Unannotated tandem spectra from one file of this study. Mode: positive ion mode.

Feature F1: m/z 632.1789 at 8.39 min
101.0613	34
102.0678	36
103.0761	43
103.0793	33
109.0781	29
133.0870	39
133.0888	100
147.1034	32
177.1105	28
191.1316	28
250.1684	26
317.2034	28
319.8743	37
342.9105	25
373.2646	25
432.7010	29
470.9826	26
524.0177	27

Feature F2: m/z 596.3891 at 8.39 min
101.0613	26
133.0870	100
133.0888	33
133.0907	25
138.0975	28
147.1034	44
211.1435	23
293.2063	30
293.8750	22
315.9718	32
321.7225	23
323.7267	40
340.7105	23
354.0610	25
360.4379	26
371.7244	25
382.8695	23
390.9386	24

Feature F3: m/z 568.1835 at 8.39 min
101.0581	38
133.0870	58
133.0888	34
177.1147	100
254.1759	34
265.1865	44
278.1883	40
288.2003	37
294.7018	42
306.7037	59
348.8854	34
349.2397	37
359.2209	40
359.7422	45
376.7410	46
410.2496	35
426.7978	39
507.2854	34

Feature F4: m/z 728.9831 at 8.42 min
99.0821	31
101.0597	30
102.0678	41
102.0694	29
103.0761	35
103.0777	24
109.0765	40
124.0820	24
124.0838	23
131.0910	30
133.0852	42
133.0870	100
133.0888	91
173.1185	21
177.1126	22
285.7000	25
455.9732	23
723.4822	25

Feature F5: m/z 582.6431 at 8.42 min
99.0821	71
101.0613	61
101.0629	61
102.0678	75
103.0777	62
129.0921	98
133.0852	64
133.0907	81
145.1054	50
221.1398	55
305.2138	50
307.7119	100
321.8614	53
337.9044	88
349.7124	50
357.2468	57
422.8632	55
445.7794	58

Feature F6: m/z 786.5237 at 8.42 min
101.0613	48
101.0629	22
102.0646	21
102.0662	21
103.0761	30
103.0777	84
109.0765	33
109.0781	35
109.0798	29
117.0945	20
129.0921	33
131.0928	21
133.0852	28
133.0888	100
147.1034	29
277.7009	20
552.6915	21
784.8550	31

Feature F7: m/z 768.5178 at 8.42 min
101.0629	31
102.0694	18
103.0761	62
109.0765	34
116.0827	14
127.0801	14
133.0870	100
138.0975	27
143.1079	20
147.1015	16
147.1053	37
161.1246	14
173.1165	17
204.1416	18
354.2514	14
404.7692	15
762.8274	16
768.5206	39

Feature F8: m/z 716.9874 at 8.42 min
101.0597	73
102.0662	58
133.0888	100
288.1868	65
327.8969	60
380.7759	71
435.4930	59
445.0557	60
462.5362	58
468.3148	68
507.2889	65
514.0131	69
537.3521	62
559.3541	64
592.0652	63
640.6249	65
692.4534	62
716.9893	68

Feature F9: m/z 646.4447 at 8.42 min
103.0745	35
103.0761	47
103.0777	52
109.0781	44
115.0786	35
117.0911	42
124.0750	39
129.0921	34
133.0870	41
133.0888	100
252.1995	37
314.7259	52
343.7450	37
379.2480	40
395.0016	38
408.0281	57
640.7650	39
642.7626	39

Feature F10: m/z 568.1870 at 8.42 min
147.1034	100
167.1188	58
191.1294	62
250.1784	71
277.1850	59
279.8487	68
289.6857	60
304.1712	63
305.1973	64
310.1895	64
345.7431	63
384.0640	71
387.2666	64
395.2623	65
432.9443	54
445.3091	71
490.5865	54
553.0445	64

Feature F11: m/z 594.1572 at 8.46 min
101.0597	29
101.0613	20
103.0761	38
133.0870	29
147.1053	18
149.0224	37
149.0244	46
149.0263	29
149.0282	18
177.1126	25
323.2237	19
365.2299	18
577.1337	56
577.1375	100
577.1414	48
577.1451	24
578.1326	28
578.1364	38

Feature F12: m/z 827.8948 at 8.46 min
101.0581	24
101.0613	46
102.0646	18
103.0761	35
103.0793	15
116.0844	34
124.0803	15
133.0852	29
133.0870	67
133.0888	100
133.0907	37
147.1034	30
147.1053	16
177.1126	30
337.2192	20
422.2753	18
787.9882	15
827.8947	15

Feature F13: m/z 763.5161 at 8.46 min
101.0613	46
102.0678	63
102.0694	23
103.0761	34
103.0777	24
109.0781	18
116.0844	18
117.0928	37
124.0820	28
124.0838	16
129.0921	24
131.0892	17
133.0870	65
133.0888	100
143.1098	18
177.1147	21
177.1168	30
401.9477	18

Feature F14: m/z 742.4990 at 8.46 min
101.0597	16
101.0613	29
102.0694	27
103.0745	15
103.0761	37
103.0777	32
109.0765	30
116.0861	20
129.0939	32
133.0870	100
133.0888	76
147.1015	15
147.1034	23
147.1053	18
177.1147	16
177.1168	17
742.5034	23
742.5078	16

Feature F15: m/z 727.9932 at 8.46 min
101.0597	15
101.0613	38
101.0629	15
102.0678	15
103.0761	41
103.0777	19
109.0765	19
109.0781	37
124.0820	22
131.0729	13
133.0870	100
133.0888	65
205.1476	13
337.2250	26
346.7281	12
389.7616	14
415.2934	13
460.6519	16

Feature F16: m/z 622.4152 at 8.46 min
101.0597	39
101.0613	34
101.0629	24
102.0678	57
116.0861	34
131.0892	25
133.0852	49
133.0870	82
133.0888	100
133.0907	31
146.0951	24
147.1034	73
147.1053	24
153.1031	23
153.1050	30
177.1147	24
191.1294	34
298.8643	26

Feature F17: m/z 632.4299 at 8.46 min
101.0597	51
101.0613	36
103.0761	70
103.0777	57
109.0765	60
109.0798	49
129.0939	84
133.0834	40
133.0870	34
133.0888	100
147.1034	49
147.1053	41
191.1294	43
287.6961	31
292.8708	41
401.7766	32
485.8274	31
492.3171	31

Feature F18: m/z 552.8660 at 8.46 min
102.0694	38
103.0777	65
129.0921	31
129.0939	29
131.0711	27
131.0910	27
131.1091	37
133.0870	92
133.0888	100
133.0907	44
138.0993	26
143.1098	26
146.0970	42
147.1015	44
177.1147	29
177.1168	46
192.1335	32
235.1589	37

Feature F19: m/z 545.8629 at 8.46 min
101.0613	84
103.0777	81
133.0870	73
133.0888	95
133.0907	82
179.1014	71
191.1294	76
198.1354	67
222.1444	69
259.1786	84
270.8209	77
288.1922	66
289.7045	85
301.1909	73
319.8686	86
343.7362	67
405.2462	100
487.8672	69

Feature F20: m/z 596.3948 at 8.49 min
101.0613	32
102.0694	21
103.0777	14
109.0765	35
133.0870	25
133.0888	100
133.0907	17
133.1034	18
147.1034	20
169.1145	17
177.1147	30
205.1453	21
221.1398	23
263.1677	15
288.8686	18
324.2103	19
332.8920	16
386.2566	15

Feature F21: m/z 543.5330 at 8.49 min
109.0765	100
111.0843	28
133.0888	26
153.1031	35
175.1183	27
191.1272	27
235.1516	20
249.1671	35
281.8375	60
300.8345	51
339.2100	39
407.2401	27
433.2995	33
443.2739	34
445.7594	21
454.7188	18
503.2998	26
507.2889	39

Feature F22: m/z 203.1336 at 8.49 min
105.0703	31
107.0509	33
115.0549	45
115.0566	90
115.0583	50
116.0571	25
121.0641	44
132.0553	40
141.0716	65
145.0636	38
145.0655	97
145.0674	65
147.0804	32
155.0883	48
161.0965	75
161.0985	100
175.1120	31
185.0977	34

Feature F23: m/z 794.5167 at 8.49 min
102.0678	44
102.0694	53
103.0745	78
109.0765	85
129.0867	73
129.0921	49
131.0910	44
133.0870	100
161.1186	47
177.1168	47
316.7054	46
351.2389	46
356.9094	64
367.7530	44
415.2644	91
504.6727	50
655.1130	46
678.9634	46

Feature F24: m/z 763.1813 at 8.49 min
101.0597	17
101.0613	28
102.0694	39
103.0761	33
103.0777	15
117.0928	14
129.0921	18
129.0939	22
131.0747	15
133.0852	20
133.0870	100
133.0888	48
133.0907	52
279.6901	15
425.9592	13
441.2699	14
578.0414	15
760.2501	14

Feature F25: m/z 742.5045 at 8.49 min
101.0597	14
102.0694	25
103.0745	18
103.0761	19
103.0777	17
109.0781	23
113.0583	15
129.0903	25
131.0910	32
133.0870	55
133.0888	100
147.1073	19
451.3150	15
475.8168	14
621.4164	19
691.4557	14
737.9976	15
742.5034	20

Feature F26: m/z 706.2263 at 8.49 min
102.0646	46
102.0678	47
103.0761	55
103.0777	68
109.0765	40
116.0844	33
124.0820	35
133.0852	33
133.0870	81
133.0888	100
147.1053	49
175.0994	35
177.1126	32
324.8821	41
397.0174	30
594.3823	38
683.4632	33
702.7123	34

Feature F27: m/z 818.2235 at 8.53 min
103.0745	22
103.0761	39
103.0777	51
131.1073	22
131.1091	42
133.0870	100
133.0907	23
140.0954	28
147.1015	31
147.1034	28
147.1053	27
153.1050	22
175.1141	32
177.1147	22
301.7095	22
381.2726	22
579.8779	26
811.8768	24

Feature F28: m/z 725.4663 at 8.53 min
102.0678	78
133.0888	100
133.0907	63
177.7820	35
193.0567	37
309.2245	37
332.2119	41
344.2374	52
365.7526	38
403.2636	35
441.0575	41
473.0425	51
553.2452	40
568.0321	58
618.7524	42
620.0936	41
640.9330	43
642.1578	40

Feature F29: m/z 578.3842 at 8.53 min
101.0613	44
102.0694	49
103.0761	30
103.0777	44
129.0921	27
131.0729	20
131.0892	38
133.0852	23
133.0888	100
147.1015	21
168.1090	29
177.1168	23
205.1476	23
221.1398	35
279.1829	25
283.7189	23
327.8998	20
427.2909	24

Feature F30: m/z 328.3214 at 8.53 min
207.2079	9
328.3206	23
328.3234	100
328.3263	29

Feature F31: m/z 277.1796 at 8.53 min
95.0514	36
100.0835	24
119.0866	24
119.0883	26
131.0874	20
131.0892	24
159.1189	27
177.0916	23
179.1120	14
219.1422	13
235.1710	100
235.1735	77
235.1759	17
235.1783	23
236.1827	28
237.1794	21
277.1798	58
277.1824	68

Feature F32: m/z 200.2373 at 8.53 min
116.1406	9
116.1457	7
200.2363	13
200.2386	34
200.2408	100

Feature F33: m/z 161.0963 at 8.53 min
102.0439	6
103.0553	23
103.0569	14
105.0703	7
105.0720	11
105.0736	6
115.0549	8
115.0583	9
121.0676	8
127.0570	10
128.0636	7
128.0654	7
131.0494	10
131.0530	19
145.0674	6
146.0741	16
161.0965	15
161.0985	100

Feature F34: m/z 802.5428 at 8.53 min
101.0597	48
101.0613	59
101.0629	35
102.0678	31
102.0694	38
103.0745	29
103.0761	84
103.0777	100
116.0844	41
117.0945	29
129.0921	38
129.0939	61
133.0852	71
133.0870	71
133.0888	58
133.0907	65
147.1034	39
177.1126	28

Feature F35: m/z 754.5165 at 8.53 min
99.0821	28
102.0694	55
103.0761	32
103.0777	27
116.0844	31
124.0838	20
127.0766	18
129.0939	48
133.0870	100
133.0888	38
133.0907	20
133.0925	21
134.0916	24
303.7001	19
517.0126	21
530.6731	19
754.5138	19
754.5225	66

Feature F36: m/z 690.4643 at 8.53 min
101.0597	58
101.0613	100
102.0694	72
103.0745	36
103.0761	40
103.0777	41
117.0569	34
117.0928	30
129.0939	56
131.0892	49
131.0910	38
133.0870	73
145.1073	30
177.1126	35
205.1476	33
249.1721	37
327.8998	33
368.9146	32

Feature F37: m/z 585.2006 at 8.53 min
133.0870	100
133.0907	27
177.1147	21
193.1358	19
218.1141	19
238.1490	19
260.8298	22
281.1959	21
286.9541	24
313.9526	29
337.7360	20
342.7437	20
358.2481	19
391.1042	22
403.8763	20
406.9531	23
423.7704	21
560.8799	20

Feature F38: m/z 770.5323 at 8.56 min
101.0597	100
101.0629	37
101.0994	78
103.0793	29
109.0765	59
131.1073	50
145.0959	26
145.1245	49
147.1015	37
150.0950	39
177.1126	30
204.1348	30
296.1903	36
297.1757	31
468.8279	36
609.4050	28
749.7336	31
770.5328	40

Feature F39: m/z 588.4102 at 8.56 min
587.4792	14
588.3835	27
588.4103	86
588.4180	100

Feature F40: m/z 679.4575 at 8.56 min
101.0613	38
102.0678	24
102.0694	100
103.0745	26
103.0777	28
117.0928	28
133.0870	55
133.0888	71
289.6857	25
358.2511	25
390.9386	24
392.0737	25
398.0067	25
446.3000	27
455.7134	26
514.5972	24
541.3635	30
548.1055	26

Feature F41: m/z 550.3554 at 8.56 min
97.1038	62
101.0581	55
133.0870	48
133.0888	51
138.0975	62
177.1147	100
191.1316	65
221.1422	81
253.1667	54
263.8218	51
304.8633	61
312.2162	52
336.8682	67
337.7360	54
344.2315	55
397.7703	51
529.6833	59
543.3839	49

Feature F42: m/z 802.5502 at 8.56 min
102.0678	33
102.0694	63
103.0761	37
103.0777	83
103.0793	37
116.0844	34
116.0861	31
117.0928	24
129.0939	52
131.0892	33
131.0910	40
131.0928	35
133.0870	78
133.0888	100
133.0907	28
141.0847	26
186.1052	23
424.7892	23

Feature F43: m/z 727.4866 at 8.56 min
103.0761	46
103.0777	60
109.0765	46
124.0820	76
133.0852	48
133.0870	57
133.0888	100
147.1034	44
332.8920	57
355.2276	43
383.0210	43
391.2699	50
416.7761	42
431.3051	42
457.4963	44
460.0688	44
476.8239	44
482.8192	45

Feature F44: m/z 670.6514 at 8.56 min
101.0581	31
101.0597	34
101.0629	26
102.0678	93
102.0694	35
109.0765	46
133.0870	100
133.0888	90
133.0925	29
279.9465	26
280.8409	36
322.7210	32
357.9222	29
377.9258	30
385.7630	29
425.0791	30
482.6699	29
668.4590	27

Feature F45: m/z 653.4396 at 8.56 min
101.0613	77
102.0694	62
102.0710	69
103.0777	68
124.0820	60
133.0870	100
133.0888	91
177.1126	48
177.1147	57
250.1784	48
295.6929	48
317.7130	49
380.0116	58
422.2882	50
423.2728	52
432.2869	49
435.3018	47
647.0325	50

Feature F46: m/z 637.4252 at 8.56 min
101.0597	23
101.0613	41
103.0761	40
103.0777	20
109.0765	22
109.0781	18
117.0928	25
124.0838	31
129.0921	31
131.0693	17
133.0870	100
133.0888	68
133.0907	22
147.1053	24
175.1350	18
228.1480	17
235.1565	16
312.2078	17

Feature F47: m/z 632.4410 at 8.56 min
103.0761	38
109.0765	34
109.0781	24
129.0921	34
133.0870	29
133.0888	100
177.1168	36
231.1294	28
265.1942	24
274.1782	27
290.1674	25
311.2062	31
313.8938	27
377.2319	23
408.0377	24
427.9380	25
454.7929	23
626.6589	36

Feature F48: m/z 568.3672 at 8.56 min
124.0855	90
133.0870	100
133.0888	78
133.0907	77
147.1034	54
168.1090	83
205.1453	57
206.1333	55
227.7997	60
253.9266	63
278.7104	58
279.1935	57
305.8602	64
314.8913	69
375.9194	56
439.7873	55
448.8207	72
461.3033	60

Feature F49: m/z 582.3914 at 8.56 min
101.0613	34
103.0777	52
133.0870	100
133.0888	41
147.1034	45
177.1147	31
319.6934	34
321.7281	46
324.8138	31
349.2426	30
353.7310	30
371.9316	33
377.9135	33
379.0234	32
413.2735	36
470.3278	31
499.3123	31
579.1209	31

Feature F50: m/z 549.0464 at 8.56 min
101.0963	62
101.0979	83
117.0928	67
133.0888	53
133.0907	81
145.1245	59
161.1206	90
177.1147	100
208.1393	55
217.7945	67
300.1962	61
308.1861	64
311.1951	60
374.7560	72
399.2372	51
402.7909	51
466.9752	51
480.3050	51

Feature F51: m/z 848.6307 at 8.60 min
99.0790	17
99.0821	16
101.0979	17
103.0761	27
110.0391	18
117.0911	53
117.0928	35
117.0945	25
129.0921	23
133.0870	34
168.1090	16
353.8975	17
848.6203	35
848.6249	25
848.6295	33
848.6341	100
848.6387	56
848.6433	22

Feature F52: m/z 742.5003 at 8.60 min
101.0613	67
102.0678	76
102.0694	67
109.0748	77
109.0781	90
116.0827	64
131.0729	89
133.0870	62
133.0888	100
134.0952	59
147.1034	78
177.1126	63
273.8303	49
370.2421	55
376.9158	60
420.2903	56
430.2916	49
594.3900	51

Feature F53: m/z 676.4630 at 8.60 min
97.0664	39
101.0581	44
101.0613	59
103.0777	68
109.0765	95
124.0820	100
133.0834	44
133.0870	85
133.0888	79
147.1034	44
147.1073	45
161.1206	58
177.1147	56
329.7251	35
357.9192	34
366.9231	38
412.0600	40
440.8020	38

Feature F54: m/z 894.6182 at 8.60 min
99.0459	43
102.0630	49
102.0678	38
110.0358	47
110.0375	42
131.0711	40
133.0852	100
133.0870	87
133.0888	39
134.0934	39
143.1098	40
161.1226	61
162.1190	41
322.2216	38
353.1399	38
398.2400	47
894.6176	81
894.6223	61

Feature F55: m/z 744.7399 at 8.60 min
101.0597	34
101.0629	22
102.0678	34
102.0694	40
103.0761	26
103.0777	32
116.0844	18
129.0939	54
131.0910	24
133.0870	41
133.0888	100
145.1245	18
147.1053	36
177.1147	18
191.1294	19
307.7119	17
742.5034	31
743.0031	17

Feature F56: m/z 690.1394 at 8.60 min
99.0805	28
101.0597	46
101.0613	46
102.0678	27
102.0694	80
103.0761	75
103.0777	71
109.0765	45
117.0928	29
129.0921	36
133.0852	36
133.0870	100
133.0888	87
133.0907	47
147.1015	33
147.1034	45
147.1053	30
177.1147	28

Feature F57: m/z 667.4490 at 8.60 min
101.0597	69
101.0613	44
102.0678	79
103.0761	100
129.0939	66
133.0888	77
133.0907	44
300.2181	39
336.9088	40
391.9266	40
396.2652	43
417.2795	42
439.8006	47
466.3198	44
522.1275	45
596.0632	45
661.4420	56
667.4543	57

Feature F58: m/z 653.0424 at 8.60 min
101.0597	66
102.0694	50
103.0761	100
109.0765	51
109.0781	57
117.0928	60
133.0852	70
133.0870	77
133.0888	97
133.0907	40
147.1053	67
177.1105	45
219.1445	41
290.9431	42
323.7324	43
383.0056	45
426.0897	40
647.1048	40

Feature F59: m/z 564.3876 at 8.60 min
103.0777	88
117.0928	73
124.0838	83
133.0888	90
145.1245	70
153.1031	56
173.1185	66
177.1147	53
226.1498	57
265.1916	52
279.7667	79
282.6924	59
283.8307	83
355.7401	53
368.9813	55
377.4253	63
425.7635	59
558.7151	100

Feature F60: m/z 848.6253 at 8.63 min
99.0805	25
99.0837	10
101.0963	9
110.0408	11
115.0769	13
115.0905	10
117.0911	49
117.0928	100
117.0945	42
117.0962	15
133.0888	14
133.0907	10
147.1034	14
176.1361	9
848.6203	22
848.6249	51
848.6295	66
848.6341	75

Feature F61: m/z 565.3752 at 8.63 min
103.0761	79
109.0765	92
133.0870	100
133.0888	71
138.0993	48
145.1073	100
160.1112	88
161.1186	52
177.1168	69
191.1294	73
204.1416	53
213.1413	52
249.1721	78
263.1856	50
279.6953	56
285.6947	52
307.2104	57
413.2767	52

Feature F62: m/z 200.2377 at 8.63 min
116.0725	1
116.1287	1
116.1457	5
117.1458	5
200.2363	18
200.2386	100
200.2408	73

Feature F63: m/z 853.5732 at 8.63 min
95.0745	21
99.0837	38
103.0777	53
110.0424	36
129.0939	20
131.0910	23
133.0852	30
133.0870	60
133.0888	30
145.1207	26
147.1053	22
157.0744	25
388.7608	26
847.8931	31
853.5717	39
853.5762	40
853.5809	64
853.5855	100

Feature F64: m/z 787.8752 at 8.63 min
101.0597	44
101.0629	24
102.0694	88
103.0761	24
103.0777	81
109.0781	40
116.0861	28
124.0803	25
133.0870	49
177.1126	49
286.6919	34
458.9881	28
469.9954	28
561.7111	28
579.4024	24
594.4015	25
787.8728	100
787.8861	52

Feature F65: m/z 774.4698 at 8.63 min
103.0809	53
109.0748	64
131.0892	57
131.0928	64
133.0870	88
133.0888	100
133.0907	59
134.0916	55
138.0975	55
298.2172	57
338.6834	57
355.7460	55
438.8003	64
486.6533	70
511.0330	63
533.3558	64
661.1250	57
687.9738	68

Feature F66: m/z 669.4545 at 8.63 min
101.0613	96
103.0761	39
109.0765	73
109.0781	27
124.0838	40
129.0939	56
133.0870	83
133.0888	100
147.1034	35
198.1354	31
227.1728	28
263.8500	37
280.7032	31
353.7519	29
367.2562	31
397.7766	27
428.0818	29
664.9051	28

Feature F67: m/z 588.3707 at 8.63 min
102.0678	3
105.0720	100
106.0738	9
121.0676	6
131.0874	3
133.0870	3
147.0823	4
373.2188	3
474.7935	3
526.8214	9
526.8286	9
527.3256	5
529.3016	3
578.8547	7
579.3529	5
581.3325	3
588.3681	3
588.3758	5

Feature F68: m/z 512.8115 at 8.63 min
105.0671	34
105.0687	60
105.0703	47
105.0720	100
105.0768	33
133.0870	41
145.1073	37
240.1652	44
265.1685	33
296.1876	57
314.7231	34
317.1893	49
327.7081	38
395.2309	49
416.2440	35
461.2694	43
502.7044	41
502.8461	37

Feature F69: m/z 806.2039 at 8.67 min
99.0821	14
105.0720	42
105.0736	39
121.0676	15
129.0939	18
133.0870	26
133.0888	100
133.0907	16
177.1147	17
342.9075	14
422.2720	14
804.4822	16
804.4867	35
804.4912	45
804.4957	62
804.5002	43
804.5360	17
804.5405	20

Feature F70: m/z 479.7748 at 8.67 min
105.0687	14
105.0703	100
105.0720	36
106.0722	20
106.0738	25
119.0486	13
132.0898	21
205.1385	15
208.1416	23
210.1206	24
249.1746	14
283.1788	25
295.1714	15
304.8495	21
350.6942	22
357.2080	15
365.2058	16
372.7397	17

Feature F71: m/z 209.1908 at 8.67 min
95.0869	18
95.0961	14
97.0633	11
97.0649	12
107.0493	12
107.0902	9
109.0649	12
109.1045	16
111.0826	43
125.0963	12
125.0980	11
139.1133	15
140.1160	15
153.1304	32
194.1694	15
209.1894	50
209.1916	60
209.1939	100

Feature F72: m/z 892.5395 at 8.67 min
103.0777	41
105.0687	32
105.0703	82
105.0720	66
129.0957	32
133.0852	58
133.0870	100
133.0888	63
147.0823	33
177.1168	33
225.1338	33
661.1006	29
731.4824	31
892.5297	29
892.5344	30
892.5391	47
892.5438	86
892.5485	94

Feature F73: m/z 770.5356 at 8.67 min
101.0613	25
101.0963	23
101.0979	40
101.0994	32
102.0694	29
103.0761	30
103.0777	100
133.0870	31
133.0888	35
145.1245	32
231.1558	32
400.1850	25
407.2719	34
686.9420	32
770.5284	32
770.5372	36
770.5415	72
770.5459	43

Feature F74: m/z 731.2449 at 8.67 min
101.0613	100
102.0678	42
102.0694	47
103.0745	43
103.0777	32
103.0793	35
109.0748	40
109.0765	67
117.0911	32
129.0921	61
131.0874	32
133.0870	78
133.0888	99
133.0907	82
147.1034	51
147.1053	47
177.1084	34
330.7302	32

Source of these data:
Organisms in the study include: Penicillium atramentosum, Vibrio cholerae O1 biovar El Tor
MS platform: timsTOF fleX
Study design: Raw timsTOF fleX data were converted to open formats (mzML, imzML) with the TIMSCONVERT workflow to preserve ion mobility data. Samples include extracts from Penicillium atramentosum and Vibrio cholerae, alongside a methanol solvent control.
Preparation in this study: LC-TIMS-MS/MS and MALDI-TIMS-qTOF imaging on a timsTOF fleX; samples at 1 mg/mL in methanol.
Sample: method: timsTOF fleX
Dataset: TIMSCONVERT Raw Data LC-TIMS-MS/MS MALDI-TIMS-qTOF-DD MAALDI-TIMS-qTOF-IMS
